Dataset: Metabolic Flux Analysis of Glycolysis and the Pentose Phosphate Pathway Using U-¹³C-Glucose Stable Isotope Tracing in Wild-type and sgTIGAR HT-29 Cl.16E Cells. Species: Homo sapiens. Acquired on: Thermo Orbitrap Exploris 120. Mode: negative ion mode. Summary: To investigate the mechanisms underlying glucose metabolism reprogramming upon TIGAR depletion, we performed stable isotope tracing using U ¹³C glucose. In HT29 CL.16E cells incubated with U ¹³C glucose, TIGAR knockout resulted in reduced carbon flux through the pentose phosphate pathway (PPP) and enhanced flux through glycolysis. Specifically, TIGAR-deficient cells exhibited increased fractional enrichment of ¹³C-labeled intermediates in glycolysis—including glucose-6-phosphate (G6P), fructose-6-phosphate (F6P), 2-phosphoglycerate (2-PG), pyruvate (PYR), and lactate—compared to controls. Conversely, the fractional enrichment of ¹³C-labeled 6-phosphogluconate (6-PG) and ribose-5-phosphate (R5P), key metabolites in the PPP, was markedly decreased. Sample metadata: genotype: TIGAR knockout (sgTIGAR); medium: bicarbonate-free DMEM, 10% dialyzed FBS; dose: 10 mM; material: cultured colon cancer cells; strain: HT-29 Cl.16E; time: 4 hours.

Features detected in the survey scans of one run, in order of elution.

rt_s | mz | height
362 | 197.040 | 2.9e5
362 | 119.017 | 1.0e6
362 | 507.136 | 1.8e5
362 | 134.037 | 6.3e5
362 | 111.009 | 1.2e6
362 | 728.171 | 3.4e5
362 | 130.087 | 3.2e5
362 | 133.011 | 2.1e5
362 | 480.982 | 1.7e5
363 | 135.040 | 5.5e5
363 | 134.037 | 9.4e5
363 | 246.073 | 3.0e5
363 | 177.043 | 2.2e5
363 | 895.263 | 2.1e5
363 | 135.040 | 6.7e5
363 | 122.985 | 6.4e5
363 | 175.036 | 4.9e5
363 | 88.040 | 4.7e5
364 | 327.070 | 2.2e5
364 | 204.988 | 3.0e5
364 | 141.017 | 1.8e6
364 | 112.052 | 8.0e5
364 | 835.243 | 1.8e5
365 | 96.970 | 1.6e6
365 | 529.131 | 6.1e5
365 | 712.197 | 5.9e5
365 | 154.062 | 4.4e5
365 | 750.153 | 2.0e5
365 | 116.929 | 4.6e5
365 | 73.021 | 4.3e5
365 | 154.947 | 1.7e5
365 | 567.087 | 2.3e5
366 | 259.022 | 9.9e5
366 | 551.113 | 2.5e5
366 | 141.017 | 1.8e6
367 | 92.034 | 2.4e5
367 | 489.994 | 1.7e5
367 | 96.960 | 3.5e5
368 | 197.040 | 2.7e5
368 | 319.044 | 2.5e5
368 | 203.015 | 2.2e5
368 | 264.039 | 2.2e5
368 | 448.109 | 1.9e5
368 | 349.054 | 1.7e5
369 | 112.012 | 1.3e6
369 | 236.988 | 5.8e5
369 | 87.009 | 5.2e5
369 | 289.115 | 2.6e5
369 | 238.995 | 2.1e5
369 | 196.037 | 1.4e6
369 | 113.016 | 1.3e6
369 | 197.040 | 6.9e5
369 | 115.022 | 6.9e5
369 | 114.019 | 6.6e5
369 | 173.009 | 5.3e5
369 | 516.107 | 3.9e5
369 | 175.016 | 3.6e5
369 | 116.026 | 3.3e5
369 | 129.019 | 2.1e5
369 | 485.074 | 2.1e5
369 | 85.029 | 2.0e5
369 | 439.096 | 1.8e5
369 | 363.010 | 5.9e5
369 | 275.008 | 1.8e5
370 | 116.929 | 6.2e5
370 | 97.959 | 5.2e5
370 | 295.894 | 2.8e5
370 | 681.008 | 2.0e5
370 | 179.883 | 1.4e6
370 | 377.994 | 9.3e5
370 | 617.892 | 5.0e5
370 | 336.859 | 4.8e5
370 | 176.917 | 4.7e5
370 | 260.840 | 3.7e5
370 | 195.927 | 3.4e5
370 | 497.943 | 3.2e5
370 | 79.957 | 3.0e5
370 | 737.842 | 2.5e5
370 | 261.835 | 2.2e5
370 | 778.976 | 2.0e5
370 | 238.891 | 1.8e5
370 | 196.885 | 9.0e5
370 | 456.808 | 3.8e5
370 | 519.924 | 2.6e5
370 | 639.873 | 2.4e5
370 | 236.884 | 2.3e5
370 | 218.905 | 2.0e5
370 | 800.958 | 1.9e5
370 | 280.026 | 1.8e5
371 | 174.937 | 1.3e6
371 | 358.841 | 2.0e5
371 | 156.927 | 1.8e5
371 | 118.942 | 1.8e5
371 | 249.038 | 4.4e5
371 | 252.915 | 4.0e5
371 | 260.873 | 2.5e5
371 | 243.018 | 2.2e5
371 | 294.993 | 9.4e5
371 | 599.112 | 6.6e5
371 | 297.000 | 6.5e5
371 | 134.895 | 4.9e5
371 | 146.046 | 3.4e5
371 | 200.945 | 3.2e5
371 | 293.997 | 2.3e5
371 | 299.007 | 2.1e5
371 | 372.971 | 1.9e5
371 | 136.892 | 1.8e5
371 | 196.036 | 1.3e6
371 | 112.012 | 1.3e6
371 | 113.016 | 1.3e6
371 | 594.095 | 9.5e5
371 | 192.023 | 7.7e5
371 | 114.019 | 7.3e5
371 | 112.052 | 7.1e5
371 | 197.040 | 6.2e5
371 | 115.022 | 5.4e5
371 | 588.075 | 4.5e5
371 | 87.009 | 4.2e5
371 | 116.026 | 3.5e5
371 | 593.092 | 3.5e5
371 | 175.016 | 3.3e5
371 | 314.965 | 2.4e5
371 | 129.019 | 2.3e5
371 | 282.948 | 1.8e5
372 | 236.988 | 6.2e5
372 | 238.995 | 2.3e5
372 | 239.998 | 1.9e5
372 | 88.040 | 1.7e5
372 | 117.010 | 9.6e5
372 | 71.014 | 5.2e5
372 | 137.028 | 6.7e5
372 | 134.047 | 3.4e5
373 | 146.966 | 4.8e5
373 | 141.017 | 1.6e6
373 | 96.970 | 8.4e5
374 | 194.906 | 1.1e6
374 | 197.039 | 2.3e5
374 | 195.033 | 1.0e6
374 | 116.929 | 6.0e5
374 | 241.060 | 5.0e5
374 | 294.993 | 2.2e5
374 | 689.054 | 1.9e5
374 | 112.012 | 8.4e5
374 | 113.015 | 7.2e5
374 | 115.022 | 4.2e5
374 | 129.019 | 1.9e5
375 | 259.022 | 6.9e5
375 | 711.022 | 4.2e5
375 | 625.935 | 4.0e5
375 | 196.895 | 3.1e5
375 | 216.018 | 1.8e5
375 | 527.970 | 1.2e6
375 | 532.987 | 7.8e5
375 | 596.999 | 1.7e5
375 | 264.474 | 1.3e6
375 | 96.970 | 8.0e5
375 | 549.940 | 7.8e5
375 | 187.996 | 7.3e5
375 | 192.023 | 5.9e5
375 | 194.030 | 5.8e5
375 | 197.040 | 5.2e5
375 | 466.002 | 4.9e5
375 | 565.955 | 3.7e5
375 | 545.968 | 3.3e5
375 | 471.019 | 3.3e5
375 | 793.443 | 2.7e5
375 | 264.980 | 2.5e5
375 | 607.924 | 2.3e5
375 | 534.477 | 2.2e5
375 | 235.974 | 2.0e5
375 | 727.211 | 2.0e5
375 | 1034.953 | 1.9e5
375 | 539.949 | 1.9e5
375 | 217.003 | 1.3e6
375 | 96.960 | 1.2e6
375 | 510.002 | 1.0e6
375 | 783.964 | 9.0e5
375 | 196.036 | 8.5e5
375 | 113.016 | 7.3e5
375 | 794.951 | 6.5e5
375 | 591.993 | 6.2e5
375 | 236.023 | 5.9e5
375 | 278.872 | 3.7e5
375 | 590.989 | 3.2e5
375 | 508.011 | 2.3e5
375 | 534.972 | 2.3e5
375 | 562.906 | 2.3e5
375 | 304.471 | 2.1e5
375 | 788.979 | 1.9e5
375 | 1040.972 | 1.7e5
376 | 202.079 | 1.5e6
376 | 528.458 | 1.1e6
376 | 266.982 | 9.7e5
376 | 202.026 | 9.4e5
376 | 521.990 | 9.1e5
376 | 203.087 | 6.8e5
376 | 795.952 | 5.9e5
376 | 114.019 | 5.9e5
376 | 786.472 | 5.7e5
376 | 781.456 | 4.6e5
376 | 265.482 | 3.6e5
376 | 716.039 | 2.8e5
376 | 265.148 | 2.3e5
376 | 808.951 | 2.2e5
376 | 346.056 | 2.1e5
376 | 550.985 | 2.1e5
376 | 570.972 | 2.0e5
376 | 274.989 | 1.8e5
376 | 797.460 | 3.9e5
376 | 417.928 | 3.4e5
376 | 296.882 | 3.0e5
376 | 396.917 | 2.2e5
376 | 533.991 | 2.0e5
376 | 712.026 | 1.8e5
376 | 609.961 | 1.2e6
376 | 533.977 | 1.0e6
376 | 792.443 | 4.3e5
376 | 1039.970 | 3.1e5
376 | 787.975 | 2.7e5
376 | 542.458 | 2.5e5
376 | 817.435 | 2.1e5
376 | 630.952 | 2.1e5
376 | 92.034 | 1.9e5
377 | 135.021 | 1.1e6
377 | 541.456 | 5.5e5
377 | 808.450 | 2.9e5
377 | 529.965 | 2.5e5
377 | 416.931 | 2.4e5
377 | 518.980 | 2.2e5
377 | 611.958 | 2.1e5
377 | 528.974 | 1.9e5
377 | 135.044 | 1.9e5
377 | 168.989 | 7.2e5
377 | 554.956 | 5.3e5
377 | 795.452 | 5.3e5
377 | 538.948 | 4.9e5
377 | 173.009 | 4.0e5
377 | 805.942 | 3.5e5
377 | 87.009 | 3.1e5
377 | 130.087 | 3.1e5
377 | 264.976 | 2.6e5
377 | 116.026 | 2.2e5
377 | 203.082 | 1.9e5
377 | 803.435 | 1.8e5
377 | 196.036 | 8.1e5
377 | 669.970 | 2.0e5
377 | 543.965 | 1.8e5
378 | 78.959 | 1.8e6
378 | 175.016 | 2.8e5
378 | 816.935 | 2.2e5
378 | 614.978 | 8.0e5
378 | 197.040 | 3.4e5
378 | 610.963 | 3.3e5
378 | 552.448 | 2.1e5
379 | 631.942 | 2.2e5
379 | 135.021 | 9.2e5
379 | 197.040 | 3.6e5
380 | 254.991 | 7.3e5
380 | 429.094 | 3.2e5
380 | 78.959 | 1.2e6
380 | 247.057 | 8.6e5
380 | 261.011 | 3.5e5
380 | 342.080 | 2.0e5
380 | 132.030 | 2.0e5
380 | 447.063 | 4.4e5
380 | 113.036 | 2.7e5
380 | 194.906 | 1.3e6
380 | 386.033 | 8.4e5
380 | 112.052 | 6.6e5
380 | 388.040 | 2.8e5
381 | 647.916 | 1.7e5
381 | 294.993 | 1.7e5
381 | 236.988 | 3.8e5
381 | 691.965 | 2.0e5
381 | 549.952 | 2.2e5
382 | 116.929 | 5.9e5
382 | 187.996 | 1.9e5
382 | 92.034 | 1.7e5
382 | 303.083 | 8.8e5
382 | 96.970 | 5.8e5
382 | 650.156 | 1.8e5
382 | 317.099 | 5.2e5
383 | 275.017 | 4.5e5
383 | 88.988 | 2.7e5
383 | 135.021 | 1.0e6
384 | 134.895 | 3.9e5
384 | 195.033 | 4.3e5
384 | 261.073 | 1.5e6
384 | 376.043 | 3.1e5
384 | 275.089 | 3.0e5
385 | 272.883 | 3.0e5
385 | 398.025 | 1.7e5
385 | 271.057 | 5.0e5
385 | 195.906 | 3.5e5
385 | 137.028 | 2.3e5
385 | 78.959 | 5.4e5
386 | 116.929 | 8.7e5
386 | 402.011 | 5.3e5
386 | 610.090 | 4.1e5
386 | 615.107 | 3.8e5
387 | 134.047 | 5.1e5
389 | 620.020 | 8.6e5
389 | 764.050 | 6.4e5
389 | 747.085 | 6.2e5
389 | 112.052 | 6.0e5
389 | 752.102 | 1.8e5
389 | 769.067 | 1.8e5
390 | 193.026 | 1.2e6
390 | 625.037 | 2.3e5
390 | 194.906 | 1.7e6
390 | 134.047 | 4.1e5
391 | 146.966 | 1.0e6
391 | 154.947 | 2.0e5
391 | 141.017 | 1.8e6
391 | 194.906 | 1.8e6
391 | 143.991 | 3.3e5
391 | 146.966 | 9.3e5
392 | 115.022 | 2.9e5
392 | 197.040 | 2.3e5
392 | 111.009 | 1.2e6
392 | 113.016 | 8.6e5
393 | 78.959 | 4.7e5
393 | 612.121 | 2.3e5
393 | 114.019 | 1.8e6
393 | 115.022 | 1.5e6
393 | 111.020 | 4.1e5
393 | 85.029 | 1.9e5
393 | 73.030 | 3.6e5
394 | 117.019 | 1.0e6
394 | 173.009 | 8.0e5
394 | 339.047 | 3.5e5
394 | 92.034 | 1.8e5
394 | 111.020 | 8.8e5
394 | 116.026 | 8.5e5
394 | 526.925 | 4.0e5
394 | 613.932 | 1.8e5
394 | 297.000 | 1.5e6
394 | 294.993 | 1.2e6
394 | 73.030 | 6.2e5
394 | 300.010 | 3.7e5
394 | 586.934 | 3.6e5
394 | 374.977 | 2.5e5
395 | 217.003 | 9.4e5
395 | 173.009 | 8.4e5
395 | 299.007 | 5.7e5
395 | 296.004 | 4.6e5
395 | 293.997 | 3.9e5
395 | 591.951 | 3.7e5
395 | 337.041 | 3.2e5
395 | 531.929 | 2.8e5
395 | 372.971 | 2.2e5
395 | 608.916 | 2.1e5
395 | 499.966 | 1.9e5
395 | 117.019 | 1.3e6
395 | 116.026 | 1.0e6
395 | 511.967 | 3.7e5
395 | 531.942 | 3.4e5
395 | 526.913 | 2.9e5
395 | 111.020 | 1.2e6
395 | 504.943 | 1.1e6
395 | 509.960 | 1.0e6
395 | 496.454 | 3.3e5
395 | 112.023 | 2.2e5
395 | 493.946 | 1.9e5
395 | 175.016 | 1.3e6
395 | 251.962 | 1.0e6
395 | 571.976 | 6.6e5
395 | 415.931 | 5.3e5
395 | 92.034 | 2.2e5
396 | 408.012 | 1.5e6
396 | 173.009 | 1.1e6
396 | 410.018 | 4.9e5
396 | 410.914 | 3.9e5
396 | 486.975 | 3.6e5
396 | 255.473 | 2.9e5
396 | 569.029 | 2.0e5
396 | 498.963 | 1.8e5
396 | 402.995 | 1.7e6
396 | 78.959 | 1.2e6
396 | 392.903 | 5.9e5
396 | 497.457 | 2.3e5
396 | 90.019 | 2.2e5
396 | 658.119 | 2.2e5
396 | 509.948 | 2.1e5
396 | 254.470 | 1.1e6
396 | 397.920 | 8.3e5
396 | 88.012 | 6.9e5
396 | 610.113 | 4.8e5
396 | 566.949 | 2.8e5
396 | 132.029 | 2.4e5
396 | 571.537 | 1.8e5
397 | 175.016 | 1.6e6
397 | 558.038 | 5.5e5
397 | 504.931 | 2.3e5
397 | 116.026 | 1.4e6
397 | 173.009 | 1.3e6
397 | 87.009 | 1.1e6
397 | 129.019 | 6.9e5
397 | 175.025 | 6.9e5
397 | 554.123 | 5.9e5
